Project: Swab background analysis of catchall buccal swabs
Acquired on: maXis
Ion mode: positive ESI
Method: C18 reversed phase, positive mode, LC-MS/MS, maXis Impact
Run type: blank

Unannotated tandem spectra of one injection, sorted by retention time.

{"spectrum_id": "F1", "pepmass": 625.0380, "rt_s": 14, "ms2": [[477.988, 61], [540.006, 151], [541.009, 41], [558.015, 49], [622.029, 1000], [623.031, 370]]}

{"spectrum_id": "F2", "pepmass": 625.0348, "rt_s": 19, "ms2": [[393.970, 51], [477.989, 67], [540.005, 152], [541.007, 40], [558.014, 48], [622.029, 1000], [623.031, 374]]}

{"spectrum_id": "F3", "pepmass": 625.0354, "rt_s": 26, "ms2": [[393.969, 47], [477.989, 58], [540.006, 135], [558.017, 53], [622.028, 1000], [623.031, 343]]}

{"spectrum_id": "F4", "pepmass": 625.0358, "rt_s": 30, "ms2": [[393.970, 44], [415.972, 42], [475.992, 48], [477.988, 51], [540.005, 131], [541.009, 44], [558.016, 58], [622.028, 1000], [623.031, 334]]}

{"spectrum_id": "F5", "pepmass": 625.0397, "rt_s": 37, "ms2": [[393.970, 43], [477.990, 62], [540.005, 130], [541.008, 42], [558.015, 51], [622.028, 1000], [623.031, 368]]}

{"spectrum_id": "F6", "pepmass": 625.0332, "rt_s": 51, "ms2": [[393.971, 47], [477.989, 64], [540.005, 156], [622.029, 1000], [623.031, 322]]}

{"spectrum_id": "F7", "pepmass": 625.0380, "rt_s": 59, "ms2": [[455.988, 41], [477.989, 68], [540.005, 139], [558.014, 51], [622.028, 1000], [623.031, 354]]}

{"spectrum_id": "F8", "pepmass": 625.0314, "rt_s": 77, "ms2": [[477.989, 47], [540.005, 136], [622.028, 1000], [623.031, 311]]}

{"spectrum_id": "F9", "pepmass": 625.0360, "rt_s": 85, "ms2": [[393.970, 51], [455.987, 41], [477.988, 64], [540.005, 128], [558.016, 50], [622.028, 1000], [623.031, 377]]}

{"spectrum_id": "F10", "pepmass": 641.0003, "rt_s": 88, "ms2": [[127.035, 286], [192.887, 276], [232.077, 312], [240.093, 240], [245.925, 255], [344.878, 214], [397.974, 219], [406.784, 266], [414.750, 240], [418.487, 281], [424.840, 224], [432.484, 260], [446.992, 276], [467.258, 281], [472.019, 260], [488.712, 281], [493.086, 214], [529.902, 255], [558.743, 229], [583.033, 229], [601.726, 219], [602.019, 1000]]}

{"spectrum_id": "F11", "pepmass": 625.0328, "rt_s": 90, "ms2": [[477.988, 71], [540.005, 130], [558.015, 40], [622.029, 1000], [623.030, 374]]}

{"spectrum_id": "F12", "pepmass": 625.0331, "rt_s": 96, "ms2": [[455.986, 41], [477.989, 49], [540.006, 127], [558.015, 53], [622.028, 1000], [623.031, 330]]}

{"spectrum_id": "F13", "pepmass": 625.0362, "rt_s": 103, "ms2": [[393.971, 41], [477.987, 59], [540.006, 128], [541.007, 41], [558.016, 48], [622.028, 1000], [623.030, 342]]}

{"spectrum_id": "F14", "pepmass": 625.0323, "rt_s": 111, "ms2": [[477.988, 57], [540.005, 155], [541.006, 45], [558.015, 44], [622.029, 1000], [623.031, 343]]}

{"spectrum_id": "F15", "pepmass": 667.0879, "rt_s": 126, "ms2": [[455.990, 46], [540.002, 140], [622.029, 1000], [623.029, 131]]}

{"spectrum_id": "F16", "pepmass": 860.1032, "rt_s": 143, "ms2": [[158.084, 47], [172.099, 115], [173.102, 47], [228.916, 46], [239.090, 1000], [240.088, 238], [241.094, 49], [280.108, 42], [320.908, 52], [336.059, 70], [551.746, 44], [622.014, 75], [754.048, 57], [789.024, 41]]}

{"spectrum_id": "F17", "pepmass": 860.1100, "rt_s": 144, "ms2": [[158.073, 44], [172.096, 130], [239.089, 1000], [240.089, 147], [241.082, 47], [336.060, 43], [434.959, 43], [621.108, 47], [644.006, 44], [674.663, 55]]}

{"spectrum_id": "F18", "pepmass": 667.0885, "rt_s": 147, "ms2": [[539.998, 190], [622.027, 1000], [623.032, 195], [624.034, 44]]}

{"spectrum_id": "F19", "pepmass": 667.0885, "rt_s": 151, "ms2": [[186.964, 43], [314.875, 42], [455.996, 47], [477.989, 55], [539.999, 111], [541.002, 40], [556.314, 53], [622.027, 1000], [622.108, 42], [623.031, 197], [623.127, 49], [624.033, 49]]}

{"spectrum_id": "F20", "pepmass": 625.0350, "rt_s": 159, "ms2": [[475.993, 47], [477.989, 55], [540.005, 127], [558.017, 42], [622.028, 1000], [623.031, 290]]}

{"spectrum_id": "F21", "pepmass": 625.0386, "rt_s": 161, "ms2": [[477.989, 61], [540.006, 142], [622.029, 1000], [623.032, 340]]}

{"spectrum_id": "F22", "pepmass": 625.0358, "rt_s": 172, "ms2": [[475.993, 45], [477.988, 70], [540.005, 129], [558.017, 47], [622.029, 1000], [623.031, 327]]}

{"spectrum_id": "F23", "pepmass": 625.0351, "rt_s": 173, "ms2": [[393.971, 45], [455.986, 40], [475.994, 43], [477.989, 78], [540.006, 162], [541.008, 41], [558.016, 49], [622.029, 1000], [623.031, 388]]}

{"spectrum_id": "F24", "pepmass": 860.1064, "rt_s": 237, "ms2": [[158.083, 46], [172.096, 105], [173.105, 53], [202.257, 51], [224.108, 56], [239.090, 1000], [240.091, 154], [241.090, 63], [255.130, 44], [341.865, 43], [389.210, 63], [407.410, 47], [449.838, 49], [518.776, 43], [546.794, 43], [588.924, 53], [623.038, 44], [639.990, 53], [716.146, 44], [755.972, 52], [772.990, 53], [786.436, 49]]}

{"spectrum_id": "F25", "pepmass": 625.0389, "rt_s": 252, "ms2": [[393.971, 43], [475.995, 42], [477.988, 60], [540.006, 149], [558.016, 55], [622.029, 1000], [623.030, 341]]}

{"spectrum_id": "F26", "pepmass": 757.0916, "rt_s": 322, "ms2": [[136.075, 303], [137.079, 104], [140.072, 100], [181.060, 104], [239.096, 109], [240.947, 88], [254.106, 99], [306.194, 82], [322.874, 119], [349.007, 82], [400.831, 97], [530.048, 97], [541.031, 95], [602.021, 84], [606.735, 122], [608.818, 130], [621.888, 86], [622.030, 106], [644.008, 1000], [644.997, 155], [658.837, 86], [696.444, 86]]}

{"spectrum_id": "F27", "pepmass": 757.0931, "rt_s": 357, "ms2": [[103.035, 103], [136.075, 170], [184.073, 285], [309.137, 125], [349.085, 94], [393.864, 101], [398.831, 113], [404.969, 101], [452.092, 94], [487.737, 107], [540.131, 99], [555.911, 115], [559.931, 113], [561.112, 117], [567.706, 96], [580.262, 107], [622.032, 185], [639.723, 101], [644.006, 1000], [645.015, 158], [662.486, 103], [674.566, 164]]}

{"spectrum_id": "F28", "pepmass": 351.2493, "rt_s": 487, "ms2": [[86.098, 98], [98.985, 90], [107.088, 125], [114.092, 67], [122.095, 71], [123.119, 90], [124.092, 96], [125.001, 153], [138.067, 71], [154.023, 72], [184.073, 1000], [186.116, 152], [193.025, 102], [213.167, 84], [230.142, 134], [231.127, 80], [231.148, 76], [264.266, 241], [266.284, 93], [268.117, 73], [303.178, 76], [349.181, 202]]}

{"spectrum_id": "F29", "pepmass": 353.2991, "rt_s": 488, "ms2": [[81.071, 84], [86.099, 96], [98.986, 155], [99.064, 77], [121.063, 64], [124.093, 90], [125.000, 372], [131.094, 76], [143.003, 85], [150.089, 70], [153.020, 65], [159.065, 70], [172.096, 103], [173.097, 84], [184.074, 1000], [210.090, 65], [230.138, 231], [239.237, 69], [240.096, 79], [265.269, 146], [313.839, 68], [337.205, 65]]}

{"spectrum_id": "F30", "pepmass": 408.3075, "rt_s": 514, "ms2": [[94.026, 184], [108.040, 89], [109.049, 138], [136.071, 145], [150.090, 260], [164.107, 92], [175.086, 86], [178.120, 508], [179.127, 108], [185.009, 90], [192.138, 164], [206.153, 218], [219.033, 108], [221.178, 219], [227.046, 92], [230.115, 93], [242.272, 86], [248.164, 123], [250.176, 1000], [251.182, 174], [266.170, 359], [392.267, 92]]}
